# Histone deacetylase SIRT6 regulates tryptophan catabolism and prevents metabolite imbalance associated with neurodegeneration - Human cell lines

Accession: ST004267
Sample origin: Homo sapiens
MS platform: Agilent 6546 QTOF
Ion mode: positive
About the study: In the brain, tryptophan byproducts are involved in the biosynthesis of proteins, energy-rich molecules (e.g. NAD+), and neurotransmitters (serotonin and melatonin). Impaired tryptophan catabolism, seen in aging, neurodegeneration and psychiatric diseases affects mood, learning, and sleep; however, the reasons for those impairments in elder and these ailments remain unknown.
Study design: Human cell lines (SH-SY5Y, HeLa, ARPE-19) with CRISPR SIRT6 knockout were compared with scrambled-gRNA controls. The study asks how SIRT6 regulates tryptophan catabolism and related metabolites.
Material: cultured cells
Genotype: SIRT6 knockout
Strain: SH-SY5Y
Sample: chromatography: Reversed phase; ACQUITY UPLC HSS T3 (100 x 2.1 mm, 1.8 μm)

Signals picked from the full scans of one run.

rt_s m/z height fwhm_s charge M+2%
1074 184.985 4.1e6 8 1 38
1074 91.505 2.6e6 9 - -
1074 111.020 2.1e6 9 - -
1074 112.018 8.8e5 9 - -
1074 143.959 5.8e5 8 1 38
1074 91.008 5.5e5 9 - -
1074 92.503 4.5e5 9 - -
1074 69.993 3.9e5 9 - -
1074 73.532 3.0e5 8 - -
1074 92.005 2.8e5 9 - -
1074 188.978 2.3e5 8 1 27
1074 99.969 2.1e5 8 - -
1074 111.521 2.1e5 9 - -
1074 151.035 1.8e5 8 1 15
1074 140.995 1.7e5 8 - -
1074 70.991 1.5e5 9 - -
1075 815.920 1.8e5 11 2 -
1077 181.988 1.8e5 9 1 -
1078 89.008 5.1e5 10 - -
1078 167.012 2.2e5 9 1 -
1078 125.986 1.5e5 9 - -
1079 81.520 7.7e5 16 - -
1079 61.007 2.1e5 16 - -
1084 787.959 1.6e5 35 2 -
1089 657.234 2.8e5 34 1 9
1103 60.044 9.6e5 8 1 -
1149 110.020 5.7e5 58 - -
1151 122.964 1.7e5 65 1 -
1152 90.008 5.2e5 56 - -
1153 141.958 9.8e5 60 1 3
1153 88.509 3.9e5 59 - -
1154 89.507 5.4e6 58 - -
1154 68.993 2.1e5 58 - -
1154 89.008 1.7e5 89 - -
1156 182.985 1.5e6 59 - -
1156 184.985 1.5e5 103 - -
1157 172.956 1.9e5 86 - -
